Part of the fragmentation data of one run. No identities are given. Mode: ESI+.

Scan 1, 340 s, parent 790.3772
89.9698 [135],
105.0691 [224],
121.0643 [218],
147.0634 [211],
149.1317 [122],
167.0120 [116],
184.0735 [331],
267.1240 [224],
267.1697 [144],
282.1091 [126],
370.1716 [146],
387.1795 [611],
388.1815 [337],
389.1819 [291],
404.2117 [158],
409.1640 [999],
442.9175 [116],
502.9374 [131]

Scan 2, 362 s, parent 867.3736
176.0587 [24],
267.2641 [23],
361.1289 [25],
408.1837 [29],
437.1907 [74],
445.9938 [23],
453.1666 [999],
453.2638 [28],
454.1707 [275],
455.1682 [161],
455.4343 [26],
457.7620 [23],
458.1448 [25],
571.0894 [30],
589.5588 [23],
603.5276 [25],
623.3580 [26],
663.8588 [25]

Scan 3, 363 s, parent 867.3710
184.1712 [22],
227.2343 [20],
437.1954 [40],
438.1958 [45],
453.1683 [999],
454.1715 [334],
454.5323 [20],
455.1690 [118],
456.1670 [44]

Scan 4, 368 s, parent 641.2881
119.0863 [105],
166.0374 [120],
201.0908 [107],
206.1227 [91],
225.0670 [146],
230.1390 [160],
230.1684 [105],
233.0741 [112],
300.1102 [999],
301.1165 [112],
362.9483 [101],
367.1505 [764],
367.6527 [192],
368.1487 [99],
434.1878 [384],
434.6871 [134],
437.1949 [142],
580.6300 [109]

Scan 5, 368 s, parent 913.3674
119.0842 [43],
185.1220 [42],
257.8590 [41],
367.1451 [52],
408.9915 [47],
437.1945 [999],
437.2614 [60],
438.1964 [312],
439.1983 [88],
495.1522 [151],
496.1484 [51],
497.1068 [48],
497.1488 [60],
499.1633 [817],
500.1659 [203],
501.1632 [43],
504.0574 [42],
812.3431 [41]

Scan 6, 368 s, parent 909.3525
257.9612 [46],
415.2222 [57],
416.2273 [44],
437.1938 [999],
437.2939 [43],
438.1961 [315],
489.1321 [47],
491.1362 [99],
492.1399 [81],
493.1486 [74],
495.0338 [44],
495.1515 [172],
495.2287 [46],
496.1532 [59],
497.1547 [104],
499.1609 [319],
500.1677 [72],
500.7379 [45]

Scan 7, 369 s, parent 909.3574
136.0696 [55],
184.0727 [81],
225.0521 [75],
261.3083 [54],
315.0044 [61],
437.1942 [999],
438.1955 [258],
439.2016 [98],
440.4404 [55],
475.0711 [65],
489.1309 [101],
489.1953 [62],
491.1293 [120],
492.1314 [64],
495.1511 [286],
497.1460 [61],
499.1650 [144],
499.2791 [70]

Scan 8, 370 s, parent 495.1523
81.0661 [139],
84.0791 [135],
109.0962 [97],
127.0463 [122],
138.0477 [114],
152.9896 [105],
184.0700 [470],
217.0489 [122],
267.1472 [103],
275.0678 [107],
277.0779 [105],
295.0785 [120],
376.0388 [103],
409.2488 [120],
437.1947 [999],
437.2695 [101],
438.2012 [116],
438.2348 [105]

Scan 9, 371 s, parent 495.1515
123.1179 [125],
124.9924 [110],
135.0765 [102],
184.0737 [364],
185.9640 [139],
206.9825 [110],
259.0584 [100],
267.0398 [112],
303.0190 [122],
319.0817 [96],
331.2652 [108],
356.8952 [98],
365.1175 [106],
437.1951 [999],
438.2005 [683],
439.1958 [139],
453.1546 [137],
468.1121 [95]

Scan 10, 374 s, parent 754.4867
107.0359 [72],
141.1409 [69],
151.9856 [67],
177.0386 [79],
310.2103 [83],
335.2135 [75],
436.1123 [71],
437.1914 [999],
438.1952 [260],
439.1956 [111],
439.2300 [117],
475.0190 [69],
521.1389 [69],
611.4395 [74],
612.5263 [90],
631.2343 [86],
680.0851 [82],
733.1552 [67]

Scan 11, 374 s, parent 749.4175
84.8775 [90],
86.0953 [91],
110.0930 [77],
119.0841 [74],
184.0717 [78],
213.9701 [81],
215.1436 [74],
252.9918 [89],
320.3009 [73],
320.9558 [101],
410.7178 [82],
413.8338 [77],
415.2301 [78],
424.8980 [86],
437.1922 [999],
437.9366 [95],
438.2045 [130],
656.1983 [77]

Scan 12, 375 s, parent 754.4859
116.9547 [93],
131.0841 [92],
304.8263 [86],
308.9335 [88],
321.2014 [79],
369.1777 [99],
376.7134 [125],
389.2080 [98],
427.2612 [80],
437.1936 [999],
438.1975 [504],
438.2931 [102],
439.2099 [119],
441.9098 [88],
484.2130 [99],
497.2339 [79],
514.1891 [85],
658.6801 [86]

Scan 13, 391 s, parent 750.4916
124.9975 [106],
136.0834 [117],
159.0778 [119],
184.0724 [225],
256.8096 [119],
261.1410 [117],
280.1882 [107],
282.2736 [152],
322.2768 [129],
333.2036 [129],
384.9880 [107],
407.1760 [113],
451.2058 [999],
452.2123 [237],
542.3155 [110],
546.2588 [119],
568.8869 [110],
747.6343 [135]

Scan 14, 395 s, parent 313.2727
88.0680 [649],
100.0759 [839],
106.0834 [609],
110.0993 [649],
130.9954 [539],
131.0884 [500],
132.1172 [460],
149.1390 [649],
158.9626 [470],
165.1241 [509],
179.0810 [340],
180.0106 [400],
232.1388 [579],
272.2930 [929],
279.1743 [559],
298.2659 [509],
298.3118 [999],
304.3007 [380]

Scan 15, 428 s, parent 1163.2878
239.0987 [86],
241.0669 [92],
242.1298 [79],
242.2837 [999],
243.2862 [134],
297.1855 [97],
413.2758 [84],
449.2404 [102],
511.5332 [101],
526.3178 [96],
538.2509 [84],
566.4243 [86],
800.3532 [84],
920.9851 [115],
922.0034 [145],
922.9997 [96],
923.0615 [129],
988.4648 [89]

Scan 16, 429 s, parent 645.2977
139.0796 [151],
184.0755 [122],
185.0786 [146],
286.9895 [999],
287.0645 [129],
335.2235 [129],
349.2302 [134],
361.2798 [144],
459.2856 [129],
461.1321 [151],
465.2363 [412],
466.2388 [175],
467.2440 [122],
501.2225 [141],
553.0491 [129],
560.3235 [144],
603.5168 [153],
645.2969 [374]

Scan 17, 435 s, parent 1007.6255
96.0971 [136],
106.0478 [202],
184.0696 [254],
221.0914 [136],
341.3041 [999],
341.3851 [152],
342.3068 [370],
343.3074 [136],
349.2346 [160],
421.2696 [165],
422.2877 [139],
482.3228 [894],
483.3200 [191],
511.3940 [157],
526.2950 [246],
527.2832 [218],
739.3850 [157],
876.4666 [168]

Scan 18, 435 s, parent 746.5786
81.0660 [158],
89.0558 [215],
121.0970 [166],
123.1201 [233],
184.0725 [999],
185.0718 [161],
186.0779 [258],
194.9979 [181],
219.1214 [161],
242.2876 [166],
340.2878 [248],
526.2888 [256],
586.5893 [171],
603.5333 [271],
604.5352 [194],
605.5479 [391],
606.5522 [161],
746.5850 [212]

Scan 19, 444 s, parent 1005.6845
146.9814 [28],
184.0740 [55],
216.1155 [30],
338.2738 [29],
386.0770 [30],
479.2523 [36],
482.3202 [47],
504.2982 [31],
506.3594 [32],
524.2629 [33],
524.3712 [999],
524.4801 [28],
525.3734 [275],
526.2869 [88],
526.3806 [175],
527.2831 [78],
546.3535 [69],
878.5980 [30]

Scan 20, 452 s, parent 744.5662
50.9221 [109],
66.0398 [85],
109.0630 [82],
137.1342 [82],
178.0690 [98],
184.0722 [999],
185.0710 [130],
268.2698 [98],
269.1457 [82],
341.3021 [130],
393.1516 [78],
448.2467 [81],
561.3453 [81],
601.5141 [202],
603.5410 [408],
603.7905 [102],
604.5353 [146],
605.5442 [151]

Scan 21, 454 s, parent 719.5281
134.0965 [87],
138.0571 [112],
144.8300 [92],
168.8411 [112],
184.0723 [999],
186.0785 [86],
327.3300 [87],
393.2503 [110],
489.3008 [89],
546.3724 [139],
561.1290 [95],
575.5051 [124],
576.5093 [132],
577.4108 [86],
577.5178 [559],
578.5241 [182],
716.4662 [90],
719.5338 [184]

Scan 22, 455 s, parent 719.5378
93.0658 [84],
121.0998 [79],
135.0928 [111],
146.9983 [87],
162.0477 [62],
184.0723 [999],
265.2821 [65],
340.1778 [72],
419.1697 [69],
451.3074 [83],
575.1344 [63],
575.5095 [140],
576.5073 [84],
577.2960 [66],
577.5189 [481],
577.6384 [69],
579.5293 [87],
615.2943 [72]

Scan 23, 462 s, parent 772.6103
96.0426 [77],
126.0042 [64],
139.0702 [66],
164.0071 [97],
183.9283 [72],
184.0732 [999],
185.0773 [110],
195.0011 [106],
229.1952 [65],
341.3079 [60],
465.2349 [61],
511.4021 [89],
579.5284 [80],
603.5298 [60],
606.5876 [71],
627.5421 [65],
631.5657 [162],
770.6000 [106]

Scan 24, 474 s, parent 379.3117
113.0178 [143],
125.0066 [114],
135.0766 [135],
161.0951 [131],
169.0711 [86],
182.0854 [489],
183.0854 [92],
184.0777 [196],
195.0911 [175],
206.1826 [128],
211.1502 [133],
256.8926 [86],
264.2697 [88],
272.1577 [116],
321.1375 [82],
321.2408 [88],
333.2910 [92],
379.3121 [999]

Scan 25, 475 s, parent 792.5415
86.0938 [42],
101.0627 [45],
103.8941 [42],
106.0553 [47],
184.0727 [999],
185.0774 [167],
186.0801 [80],
383.1845 [45],
416.7871 [44],
533.4209 [62],
603.5314 [55],
604.5392 [45],
605.5495 [150],
606.5592 [99],
615.4916 [83],
617.5422 [48],
788.6050 [109],
789.6164 [69]

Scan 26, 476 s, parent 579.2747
79.0508 [120],
109.0629 [108],
119.0835 [307],
123.1156 [108],
154.0462 [116],
181.1165 [118],
212.1131 [150],
249.2117 [126],
266.2542 [110],
395.3453 [136],
439.3407 [102],
474.3085 [116],
492.1804 [104],
512.3203 [128],
520.1882 [104],
561.2658 [140],
562.2545 [160],
579.2736 [999]

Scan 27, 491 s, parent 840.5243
53.9901 [127],
104.1090 [118],
184.0740 [999],
247.1262 [109],
263.1237 [111],
301.2155 [120],
361.2838 [127],
509.2565 [126],
578.5377 [124],
599.5033 [149],
640.2812 [111],
716.8998 [113],
749.5057 [111],
778.6155 [176],
780.6359 [135],
782.5699 [513],
783.5478 [285],
784.5771 [113]

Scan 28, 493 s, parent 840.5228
124.9989 [90],
129.0482 [102],
184.0744 [999],
185.0758 [139],
212.0378 [95],
217.1073 [98],
654.6203 [116],
693.2949 [112],
723.4952 [161],
724.4895 [171],
756.5460 [134],
779.6021 [90],
780.5299 [98],
782.5637 [197],
783.5790 [96],
836.6578 [113],
837.6666 [148],
840.5165 [144]

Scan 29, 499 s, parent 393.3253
95.0826 [105],
104.0076 [88],
107.0811 [126],
110.1034 [109],
123.0407 [101],
145.1004 [111],
149.0226 [145],
184.0722 [152],
195.0978 [124],
246.2363 [128],
264.2666 [208],
273.1522 [107],
313.2708 [96],
377.3079 [96],
379.1056 [105],
391.2717 [109],
391.3130 [126],
393.3242 [999]

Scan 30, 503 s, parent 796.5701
120.9745 [93],
184.0720 [999],
185.0730 [164],
265.2466 [104],
460.8166 [105],
462.2899 [99],
463.2949 [99],
469.3260 [167],
477.1747 [105],
606.5593 [101],
614.4789 [139],
615.5024 [163],
636.5351 [138],
738.4829 [107],
739.4894 [182],
783.5710 [110],
793.4961 [101],
794.5918 [186]

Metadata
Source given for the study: Homo sapiens
Instrument: maXis
Preparation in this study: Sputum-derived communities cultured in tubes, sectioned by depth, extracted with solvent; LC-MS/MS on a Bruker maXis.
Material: sputum culture section
Treatment: tobramycin
Title: 3D WinCF Tubes
Tags: cystic fibrosis
Repository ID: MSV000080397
